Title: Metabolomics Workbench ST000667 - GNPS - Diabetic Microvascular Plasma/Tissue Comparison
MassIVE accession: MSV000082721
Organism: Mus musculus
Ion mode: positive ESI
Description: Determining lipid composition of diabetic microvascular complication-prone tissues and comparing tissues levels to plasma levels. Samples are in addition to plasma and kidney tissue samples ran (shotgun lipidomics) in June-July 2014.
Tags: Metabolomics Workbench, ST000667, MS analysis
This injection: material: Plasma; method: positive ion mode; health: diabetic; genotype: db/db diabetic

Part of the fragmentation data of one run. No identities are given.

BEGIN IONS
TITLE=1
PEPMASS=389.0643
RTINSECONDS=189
116.9679 29
134.9786 5
152.9877 3
195.0356 100
371.0529 18
389.0622 9
END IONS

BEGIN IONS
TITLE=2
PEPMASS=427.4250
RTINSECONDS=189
59.0621 67
97.1026 7
323.0280 27
325.2628 7
366.9758 7
371.2132 50
409.3079 38
409.3350 8
410.3765 45
427.4195 100
END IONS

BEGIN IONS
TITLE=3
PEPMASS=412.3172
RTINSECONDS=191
89.0620 7
107.0705 15
217.0176 86
218.0215 80
232.9840 10
275.2573 100
293.0070 8
310.9757 7
330.2452 9
352.0425 10
352.3108 14
395.2990 17
395.3554 16
412.3188 41
END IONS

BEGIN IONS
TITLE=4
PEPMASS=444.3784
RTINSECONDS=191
59.0632 39
250.1773 19
309.2085 10
310.2144 24
323.2279 32
324.2296 100
328.2219 9
341.2392 15
342.2388 44
343.1949 6
384.2508 40
402.2668 8
427.3199 8
444.3795 65
END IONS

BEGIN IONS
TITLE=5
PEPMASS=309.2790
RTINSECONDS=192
59.0515 14
69.0728 9
81.0699 8
97.0992 4
109.1052 6
111.1182 4
113.0615 11
123.0781 9
123.1206 14
137.0950 6
179.1776 4
183.1388 13
291.2671 25
309.2817 100
END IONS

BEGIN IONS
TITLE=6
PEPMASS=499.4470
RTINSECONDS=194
59.0629 4
323.2196 13
338.2021 100
356.2120 35
374.2239 4
379.2251 18
379.2397 4
380.2062 4
398.2260 11
398.2536 7
416.2693 5
439.2794 11
481.2157 5
482.4239 4
END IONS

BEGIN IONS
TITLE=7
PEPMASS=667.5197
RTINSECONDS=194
309.2086 18
323.2247 42
327.2204 7
341.2346 18
359.2501 1
383.2455 7
607.4936 34
614.1801 1
625.4966 1
625.5145 2
649.4949 1
667.5167 100
END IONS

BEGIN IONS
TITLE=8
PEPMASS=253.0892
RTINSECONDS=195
59.0628 37
88.9361 3
114.9505 3
116.9681 61
134.9792 5
152.9881 2
195.0354 100
253.0880 13
END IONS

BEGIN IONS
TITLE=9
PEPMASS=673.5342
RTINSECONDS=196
315.2188 2
328.1938 3
329.2414 100
367.2803 15
389.2598 8
613.5081 13
656.4144 2
673.5330 48
END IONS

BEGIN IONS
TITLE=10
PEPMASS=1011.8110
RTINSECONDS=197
309.2053 3
327.2237 2
667.5159 100
685.5253 3
727.5397 12
951.7216 3
951.7644 3
951.7967 4
1011.8083 78
END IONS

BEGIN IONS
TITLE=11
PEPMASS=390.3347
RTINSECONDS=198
116.9690 36
117.9703 9
195.0343 100
196.0384 82
329.2347 16
329.9675 13
330.2458 64
349.0638 8
349.3077 7
355.2484 4
372.0567 37
373.3105 10
373.3311 4
390.3338 98
END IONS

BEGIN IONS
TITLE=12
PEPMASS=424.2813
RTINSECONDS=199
96.9906 5
133.0842 4
230.2376 4
237.1480 22
239.1481 7
266.1542 6
323.2277 100
341.2357 60
342.2098 6
359.2430 6
378.2797 4
383.2456 6
407.3419 8
424.2862 15
END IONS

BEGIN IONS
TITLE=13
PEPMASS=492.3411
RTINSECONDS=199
175.1132 10
213.0986 3
251.0450 22
269.1528 23
307.1063 35
325.1914 3
325.2155 48
363.1724 82
383.0329 3
411.0928 4
419.2305 53
429.0976 8
475.1771 4
475.2963 100
END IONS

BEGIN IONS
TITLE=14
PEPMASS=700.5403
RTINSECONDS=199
59.0628 10
342.2424 2
356.2885 22
367.2911 7
449.2976 48
640.1713 4
659.2947 7
700.5391 100
END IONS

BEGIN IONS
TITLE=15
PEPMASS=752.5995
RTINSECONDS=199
184.0731 5
220.1671 5
221.1749 29
250.1773 32
266.1718 10
362.2903 5
362.3101 7
367.2887 6
367.3212 7
408.3056 100
630.4689 5
632.4833 4
690.5049 20
692.5054 19
END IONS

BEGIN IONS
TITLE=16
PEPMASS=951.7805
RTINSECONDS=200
310.3059 2
323.2312 11
327.2284 10
607.4871 13
607.5104 3
617.1800 3
667.5136 100
891.7355 2
891.7650 10
951.7938 20
END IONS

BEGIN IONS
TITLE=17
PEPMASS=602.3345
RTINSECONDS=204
195.0333 4
195.0441 18
217.0169 28
221.1645 7
221.1792 21
249.1740 5
266.1717 18
362.3017 12
408.2993 5
408.3152 30
455.2121 6
482.2093 26
500.2391 6
602.3383 100
END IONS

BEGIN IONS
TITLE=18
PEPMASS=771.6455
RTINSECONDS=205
195.0336 16
319.2385 9
355.2578 17
392.2664 7
462.2672 39
480.2795 100
498.2917 46
709.3318 9
711.4791 33
736.4923 19
754.3594 19
754.5212 59
754.5455 10
771.6564 34
END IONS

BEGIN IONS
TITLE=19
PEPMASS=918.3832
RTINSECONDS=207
649.2128 3
689.2474 4
767.2883 15
783.2825 4
807.3171 50
823.3182 2
901.3598 100
918.3826 27
END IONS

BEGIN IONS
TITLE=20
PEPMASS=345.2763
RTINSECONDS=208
59.0614 5
104.9919 8
152.0589 5
165.0007 10
180.9761 27
181.0128 37
195.0318 7
225.0119 16
253.2517 11
262.9762 11
327.2998 7
328.0818 100
328.2025 7
345.2721 83
END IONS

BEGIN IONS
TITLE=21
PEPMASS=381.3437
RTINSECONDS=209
59.0624 100
172.9426 17
200.9730 16
214.9898 11
218.9822 13
239.0000 22
258.9948 13
260.9589 20
260.9788 12
261.0320 15
276.9921 10
321.0067 14
321.2133 9
381.3460 63
END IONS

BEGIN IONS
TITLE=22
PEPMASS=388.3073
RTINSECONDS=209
57.0716 3
71.0867 4
83.0505 3
101.0605 14
111.0441 18
129.0547 74
147.0650 21
241.1786 19
259.1906 27
371.3150 100
388.3027 3
END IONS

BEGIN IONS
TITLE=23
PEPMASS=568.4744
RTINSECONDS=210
89.0615 4
177.1137 3
184.0697 2
195.0310 3
197.0389 3
313.3064 3
327.1893 4
357.3329 6
508.3437 4
510.2993 3
515.4399 7
533.4616 4
551.4460 44
568.4724 100
END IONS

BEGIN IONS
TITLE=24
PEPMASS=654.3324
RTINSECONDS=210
393.0843 2
525.1796 11
581.2412 6
637.3030 100
654.3366 18
END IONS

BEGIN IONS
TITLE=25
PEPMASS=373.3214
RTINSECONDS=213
59.0631 26
71.0887 22
101.0599 13
116.9697 14
129.0516 32
130.0585 37
131.0565 24
271.9353 100
289.9537 18
296.3008 14
313.0006 28
315.0726 19
356.1111 86
373.3197 43
END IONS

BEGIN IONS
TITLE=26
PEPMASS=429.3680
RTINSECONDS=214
59.0631 100
195.0382 6
309.1660 3
329.0068 6
343.0342 4
369.2642 2
371.0625 11
411.2886 13
429.3675 55
END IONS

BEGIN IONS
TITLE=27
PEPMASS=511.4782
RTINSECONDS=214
59.0627 33
59.0691 9
81.0736 4
184.0728 16
209.1143 10
210.1243 4
390.9817 17
408.9785 9
451.2663 9
457.4302 3
476.4300 13
494.4178 36
494.4329 11
511.4807 100
END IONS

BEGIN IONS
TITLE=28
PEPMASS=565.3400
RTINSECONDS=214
116.9683 8
134.9787 2
195.0357 94
268.9440 2
311.0005 6
329.0045 17
353.0576 3
371.0552 100
444.8852 3
445.2648 2
505.2793 3
520.9613 2
548.3448 2
565.3448 12
END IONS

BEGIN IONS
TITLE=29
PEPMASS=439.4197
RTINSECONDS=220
59.0622 100
133.0872 24
214.9503 38
214.9580 20
239.1473 79
240.1461 24
240.1586 42
256.9645 42
258.9493 32
318.9896 44
378.9428 23
379.0533 20
422.3536 33
439.4171 79
END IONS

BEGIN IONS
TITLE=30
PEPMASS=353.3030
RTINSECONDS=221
59.0617 13
69.0716 11
146.8736 15
148.8892 32
202.9203 14
232.9816 100
250.9933 62
293.0030 86
311.0132 47
335.2939 11
335.3363 13
336.2818 12
336.3218 29
353.3033 38
END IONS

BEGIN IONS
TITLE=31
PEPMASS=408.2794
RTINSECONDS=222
57.0720 3
149.0227 100
167.0348 17
195.0315 3
195.1213 7
251.0478 4
261.1450 10
279.1518 6
279.1596 4
348.2496 12
366.2584 4
373.3472 4
391.2823 52
391.3610 12
END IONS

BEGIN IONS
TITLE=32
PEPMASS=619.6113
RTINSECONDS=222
71.0837 12
195.0352 100
275.2774 48
293.2849 25
310.3078 48
310.3242 32
456.3560 23
499.2711 16
557.2073 17
559.1862 9
559.2643 85
561.2991 34
601.4804 30
602.4481 35
END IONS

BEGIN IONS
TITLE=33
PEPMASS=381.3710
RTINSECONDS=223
59.0634 21
172.9421 41
195.1159 28
200.9715 56
215.0066 81
236.9346 24
239.0010 37
240.9872 69
260.9282 38
260.9547 92
278.9647 39
320.9990 78
363.3228 30
381.3716 100
END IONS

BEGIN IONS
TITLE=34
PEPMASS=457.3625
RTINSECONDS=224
59.0633 81
195.0384 18
250.9938 41
256.9663 26
292.9948 22
314.9833 31
323.2273 85
337.2422 100
354.9648 24
355.2527 18
396.9869 44
397.2657 26
415.2683 26
457.3607 21
END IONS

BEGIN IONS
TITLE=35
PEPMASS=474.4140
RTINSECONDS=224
57.0744 9
99.0468 6
195.0319 16
195.1365 53
280.0914 8
325.3114 55
331.1855 20
439.3328 20
439.3622 5
439.3785 7
457.2743 14
457.3056 21
457.3260 36
474.4085 100
END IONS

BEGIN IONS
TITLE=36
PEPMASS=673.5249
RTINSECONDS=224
59.0629 3
289.1837 3
306.1741 2
308.1976 25
374.2430 16
390.2359 5
391.2509 18
392.2538 100
615.2069 5
656.4919 7
673.5275 50
END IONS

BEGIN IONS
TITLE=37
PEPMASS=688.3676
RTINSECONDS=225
105.0679 16
105.0764 11
285.1647 11
365.2016 9
431.2198 15
431.2317 42
511.2405 10
511.2654 13
549.2676 74
551.2808 64
671.3325 100
671.3721 15
671.4053 12
688.3724 78
END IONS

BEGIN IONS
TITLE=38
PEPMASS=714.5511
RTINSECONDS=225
59.0623 6
391.2456 20
449.2937 74
654.1528 12
654.2267 9
672.1359 9
697.4918 6
714.5585 100
END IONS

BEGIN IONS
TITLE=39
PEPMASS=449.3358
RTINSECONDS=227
59.0617 66
125.0957 3
195.0317 5
210.9554 5
212.9691 3
238.9539 4
255.0020 6
256.9664 6
282.9674 3
298.9787 5
326.9283 7
388.9870 9
432.3162 4
449.3418 100
END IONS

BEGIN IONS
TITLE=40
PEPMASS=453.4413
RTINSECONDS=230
59.0629 62
89.0610 2
133.0869 2
149.0270 2
217.0157 4
239.1484 3
240.1528 5
259.0629 11
333.1404 2
436.2897 3
436.3618 5
436.3820 3
436.4037 2
453.4382 100
END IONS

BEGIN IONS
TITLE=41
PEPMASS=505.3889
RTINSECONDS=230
195.0413 14
278.8820 9
419.0491 17
444.9745 8
445.0735 11
445.2636 44
447.2750 8
447.2989 17
461.1784 11
463.2772 33
470.3668 12
488.3776 12
496.8773 48
505.3838 100
END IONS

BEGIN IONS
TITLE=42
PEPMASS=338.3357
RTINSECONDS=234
81.0759 3
83.0878 3
95.0880 5
109.1031 3
124.1166 3
135.1181 3
170.1464 4
216.9532 4
242.2531 3
280.0963 7
303.3030 12
320.3018 4
321.3039 42
338.3352 100
END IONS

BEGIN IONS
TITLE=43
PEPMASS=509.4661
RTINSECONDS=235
59.0642 18
69.0730 2
140.0000 5
195.0343 12
273.1645 2
315.1613 8
383.0544 8
428.6526 9
448.9944 19
509.4727 100
END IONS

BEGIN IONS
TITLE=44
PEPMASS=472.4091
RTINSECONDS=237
59.0624 30
121.0992 2
149.0208 2
181.1248 2
195.0345 2
371.2849 3
411.9641 2
413.2639 5
437.3215 4
437.3653 2
437.3952 3
455.3229 2
455.4052 6
472.4063 100
END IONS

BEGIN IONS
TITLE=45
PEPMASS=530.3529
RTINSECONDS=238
116.9673 8
134.9772 5
152.9922 5
195.0364 100
199.9170 2
336.1280 4
368.3048 3
409.4312 4
410.3077 8
425.9745 4
470.2891 2
495.4050 6
513.3845 7
513.4575 2
END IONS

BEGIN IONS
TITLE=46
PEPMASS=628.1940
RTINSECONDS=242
207.0304 5
223.0626 24
266.9995 16
281.0499 18
285.0090 4
297.0807 7
341.0165 16
355.0687 94
371.0996 100
429.0866 16
445.1177 27
593.1545 8
611.1656 4
628.1925 51
END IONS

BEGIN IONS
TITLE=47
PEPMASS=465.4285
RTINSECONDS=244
59.0617 17
151.1452 8
163.1446 8
195.0330 23
270.3252 14
271.3200 5
287.2916 4
300.9783 11
391.3333 17
391.3584 9
432.0876 18
447.4233 100
465.4322 74
END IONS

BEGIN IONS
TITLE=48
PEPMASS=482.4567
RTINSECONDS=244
89.0613 9
109.1014 4
133.0857 9
139.1101 7
151.1444 6
165.1540 5
283.1786 33
422.3042 9
429.4079 16
447.4147 50
465.2587 4
465.3820 21
465.4299 100
482.4559 21
END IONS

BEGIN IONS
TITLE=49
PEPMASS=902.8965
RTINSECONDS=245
649.2104 4
689.2422 5
767.2883 12
768.2919 2
807.3202 9
885.3641 100
886.3685 41
902.8980 2
END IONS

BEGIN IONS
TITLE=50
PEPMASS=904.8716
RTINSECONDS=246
767.2894 2
768.2940 3
769.2951 7
809.3262 5
885.3670 26
886.3706 6
887.3727 100
888.3762 6
889.3801 2
904.8716 6
END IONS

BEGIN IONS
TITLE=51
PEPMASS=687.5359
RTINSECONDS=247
289.1770 5
290.1867 3
308.2006 19
374.2438 22
390.2443 5
391.2449 17
392.2537 100
687.5339 35
END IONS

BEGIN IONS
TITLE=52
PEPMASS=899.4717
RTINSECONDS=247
496.1577 4
650.2205 32
689.2603 16
690.2302 25
767.2872 8
768.3035 54
808.2852 8
808.3199 30
847.2653 11
886.3625 80
886.3980 14
890.3817 17
891.3400 4
891.3792 100
END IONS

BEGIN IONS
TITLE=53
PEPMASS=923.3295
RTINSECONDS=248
59.0618 1
689.2446 1
767.2871 2
807.3275 1
885.3665 37
886.3715 20
902.3928 5
903.3979 4
923.3203 100
END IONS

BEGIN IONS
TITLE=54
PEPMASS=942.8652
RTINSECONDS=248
59.0627 2
552.4115 46
552.5504 3
807.3006 4
885.3683 44
904.3407 100
934.3617 4
942.8657 54
END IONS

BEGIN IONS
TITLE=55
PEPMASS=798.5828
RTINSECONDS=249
113.1327 3
149.0232 21
167.0332 7
261.1483 4
279.1590 8
391.2837 100
408.3097 3
798.5764 12
END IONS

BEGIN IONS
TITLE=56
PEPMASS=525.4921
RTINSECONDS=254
59.0626 46
184.0721 8
185.0788 6
405.2320 13
421.0021 5
465.0432 5
465.3159 14
489.4579 11
507.3523 5
508.2291 5
508.3815 7
508.4105 5
508.4438 8
525.4949 100
END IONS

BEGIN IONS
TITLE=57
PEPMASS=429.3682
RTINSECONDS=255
59.0627 99
83.0903 5
116.9669 3
195.0366 18
212.7705 3
235.0627 3
268.9511 2
329.0045 11
341.0255 2
371.0587 39
371.3201 15
376.4059 8
412.3605 3
429.3671 100
END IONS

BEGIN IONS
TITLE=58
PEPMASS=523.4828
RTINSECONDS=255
59.0625 33
135.1172 4
137.0608 2
195.0358 5
333.0339 4
419.3800 5
463.2380 11
463.3102 2
463.3564 1
505.4571 1
523.4791 100
END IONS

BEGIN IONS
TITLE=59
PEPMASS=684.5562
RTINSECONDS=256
133.0870 4
341.0255 2
355.0753 3
359.0331 3
429.0830 3
490.4379 3
490.4651 2
557.1534 2
616.1808 26
616.2067 6
624.2651 3
624.3321 3
667.5338 17
684.5646 100
END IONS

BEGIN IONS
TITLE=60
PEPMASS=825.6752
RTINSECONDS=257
117.0904 5
175.1324 5
184.0712 4
233.1767 6
291.2180 7
349.2585 3
541.3936 100
631.3959 3
765.5175 3
807.5671 17
808.6454 35
808.7032 3
825.6738 60
END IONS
